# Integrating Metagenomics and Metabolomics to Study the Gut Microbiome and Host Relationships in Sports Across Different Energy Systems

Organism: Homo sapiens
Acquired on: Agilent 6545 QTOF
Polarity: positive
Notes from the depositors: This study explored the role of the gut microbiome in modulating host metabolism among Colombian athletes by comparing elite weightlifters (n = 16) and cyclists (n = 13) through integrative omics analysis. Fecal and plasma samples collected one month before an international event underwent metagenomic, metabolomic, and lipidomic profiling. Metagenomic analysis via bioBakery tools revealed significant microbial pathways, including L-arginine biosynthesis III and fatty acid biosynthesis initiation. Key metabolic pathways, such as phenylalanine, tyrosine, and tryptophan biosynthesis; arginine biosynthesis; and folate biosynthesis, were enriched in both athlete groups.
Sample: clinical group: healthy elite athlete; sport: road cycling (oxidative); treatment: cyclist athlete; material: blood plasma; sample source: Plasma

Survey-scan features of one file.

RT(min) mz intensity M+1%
15.33 731.606 2.0e4 -
15.38 512.469 1.4e4 37
15.40 538.484 1.2e4 47
15.45 723.543 3.1e4 49
15.47 701.562 4.1e5 45
15.50 701.617 4.0e4 -
15.50 787.663 1.6e4 -
15.52 784.646 3.4e4 -
15.52 371.102 1.7e4 35
15.53 706.586 1.1e4 -
15.55 703.577 6.4e5 42
15.58 703.635 5.9e4 -
15.58 184.074 5.3e4 -
15.60 371.102 1.6e4 -
15.63 705.583 6.2e4 -
15.81 469.390 4.0e4 30
15.81 433.369 8.9e3 36
15.88 503.411 9.4e3 35
15.90 521.421 3.4e4 36
15.91 806.571 2.6e5 49
15.91 725.558 5.8e4 41
15.91 828.553 3.4e4 57
15.91 561.414 1.2e4 36
15.91 797.589 1.1e4 -
15.93 801.554 5.8e4 61
15.93 406.330 4.5e4 29
15.95 338.343 4.9e5 24
15.95 219.175 2.4e4 25
15.95 321.316 1.2e4 25
15.95 384.348 1.2e4 30
15.95 339.381 1.0e4 -
15.98 540.500 1.0e4 47
15.99 563.428 1.2e4 40
15.99 281.248 1.0e4 -
16.06 696.651 9.8e3 -
16.08 469.389 1.0e4 41
16.09 785.590 2.3e5 -
16.09 812.670 1.8e4 -
16.11 812.614 6.2e4 -
16.11 796.586 2.2e4 -
16.11 744.556 1.9e4 -
16.11 797.623 1.0e4 -
16.13 780.554 5.5e5 44
16.13 796.527 5.9e4 43
16.13 832.585 5.7e4 53
16.13 792.591 3.3e4 50
16.13 809.650 1.3e4 -
16.13 824.557 1.1e4 51
16.13 822.542 1.1e4 62
16.14 758.576 1.5e6 77
16.14 784.587 5.1e5 -
16.14 760.648 7.1e4 -
16.16 796.620 2.1e4 -
16.16 772.618 9.5e3 -
16.18 811.667 3.4e4 -
16.21 745.559 9.0e3 -
16.24 281.249 1.4e4 -
16.24 563.429 1.0e4 39
16.24 623.453 9.5e3 75
16.26 310.311 4.9e4 19
16.28 518.370 1.5e4 30
16.28 381.300 9.8e3 -
16.29 419.316 9.4e3 -
16.31 601.441 1.6e4 68
16.31 813.682 1.2e4 -
16.34 579.427 1.9e4 66
16.39 557.415 2.0e4 54
16.41 727.574 9.2e3 -
16.44 535.401 1.4e4 60
16.44 494.567 1.2e4 39
16.47 731.543 2.1e4 -
16.49 647.514 2.1e4 37
16.49 513.388 1.0e4 47
16.51 640.589 3.7e4 42
16.51 336.327 2.2e4 23
16.52 341.306 1.1e4 -
16.54 759.641 9.0e4 -
16.54 406.330 1.2e4 -
16.56 761.589 2.3e5 24
16.56 666.605 1.2e4 52
16.56 340.357 1.1e4 31
16.56 820.619 1.0e4 -
16.56 837.620 9.3e3 -
16.56 797.612 8.6e3 -
16.57 610.578 1.1e4 41
16.59 730.540 4.3e4 -
16.61 484.342 1.0e4 45
16.62 836.616 1.9e4 -
16.62 628.196 1.5e4 -
16.62 416.353 1.4e4 35
16.65 746.571 1.5e4 48
16.67 531.409 2.2e4 -
16.67 366.374 1.5e4 24
16.67 832.636 1.1e4 56
16.70 788.611 9.5e4 27
16.70 628.196 1.7e4 49
16.70 371.102 1.2e4 40
16.74 763.595 1.2e4 -
16.77 577.483 1.3e4 -
16.79 786.662 6.6e4 50
16.79 595.494 1.1e4 -
16.80 700.559 1.2e4 -
16.82 568.429 1.1e5 41
16.85 656.532 1.5e4 38
16.89 729.593 7.6e4 49
16.89 612.506 1.8e4 37
16.89 814.627 1.2e4 44
16.94 568.479 1.7e4 41
16.95 524.453 1.8e4 30
16.95 758.686 1.4e4 -
16.95 685.437 1.2e4 -
16.97 366.374 1.3e4 27
16.97 858.497 9.1e3 -
16.98 480.427 1.6e4 29
16.98 270.316 1.4e4 -
16.98 708.513 1.3e4 -
17.00 522.599 2.3e4 39
17.00 419.374 1.1e4 25
17.00 615.460 1.0e4 45
17.00 575.468 9.9e3 -
17.00 375.348 8.7e3 -
17.02 682.548 1.0e4 42
17.03 673.530 2.9e4 39
17.05 663.456 3.1e5 44
17.05 520.437 6.6e4 37
17.05 764.541 2.3e4 56
17.05 638.522 1.3e4 40
17.07 566.413 6.7e4 52
17.07 680.482 3.7e4 45
17.07 332.332 1.3e4 32
17.07 565.404 1.2e4 -
17.08 595.495 3.0e4 39
17.08 577.484 2.7e4 -
17.08 594.495 1.4e4 -
17.12 584.264 4.7e5 -
17.12 585.270 3.4e5 29
17.12 299.140 2.7e5 17
17.12 668.621 6.6e4 41
17.12 581.240 5.0e4 50
17.12 283.108 4.1e4 26
17.12 583.254 2.7e4 -
17.12 286.131 2.7e4 21
17.12 607.253 1.8e4 43
17.12 1042.688 1.8e4 76
17.12 550.469 1.5e4 32
17.12 603.222 1.4e4 43
17.13 355.070 9.2e3 -
17.15 610.185 6.2e4 60
17.15 506.442 1.4e4 34
17.18 768.592 1.2e5 46
17.18 758.651 1.0e5 -
17.18 767.580 5.4e4 -
17.18 784.647 4.4e4 -
17.18 804.554 3.0e4 48
17.18 790.573 2.1e4 47
17.18 694.636 1.3e4 47
17.18 828.552 1.2e4 49
17.18 575.468 1.2e4 43
17.18 802.538 1.2e4 59
17.18 565.404 1.0e4 -
17.18 816.591 9.2e3 -
17.20 519.403 1.2e4 -
17.22 638.610 1.6e4 47
17.22 772.619 9.9e3 -
17.25 617.476 4.0e4 39
17.25 578.487 1.1e4 -
17.27 689.561 4.8e4 44
17.33 298.348 2.4e4 -
17.33 121.051 2.1e4 -
17.33 776.233 1.5e4 72
17.35 149.024 2.9e5 8
17.35 121.029 2.7e4 -
17.35 391.285 2.4e4 29
17.35 413.267 2.2e4 29
17.35 167.034 1.5e4 -
17.36 568.429 4.4e4 42
17.40 784.647 3.9e4 -
17.40 473.319 1.8e4 -
17.40 881.481 1.4e4 76
17.41 908.508 1.3e4 54
17.41 854.574 1.1e4 52
17.41 906.494 9.6e3 -
17.43 758.646 8.5e4 -
17.43 547.521 2.0e4 34
17.45 312.327 1.5e4 29
17.46 880.478 2.3e4 -
17.48 566.413 9.4e3 -
17.51 338.345 1.4e6 -
17.51 406.330 1.2e4 -
17.53 339.347 7.6e5 12
17.53 675.678 2.9e5 45
17.53 321.316 9.8e4 25
17.53 303.305 2.1e4 -
17.53 254.248 2.1e4 16
17.53 128.107 1.9e4 -
17.53 240.233 1.9e4 -
17.53 212.201 1.9e4 -
17.53 198.186 1.9e4 -
17.53 226.217 1.8e4 -
17.53 282.280 1.8e4 -
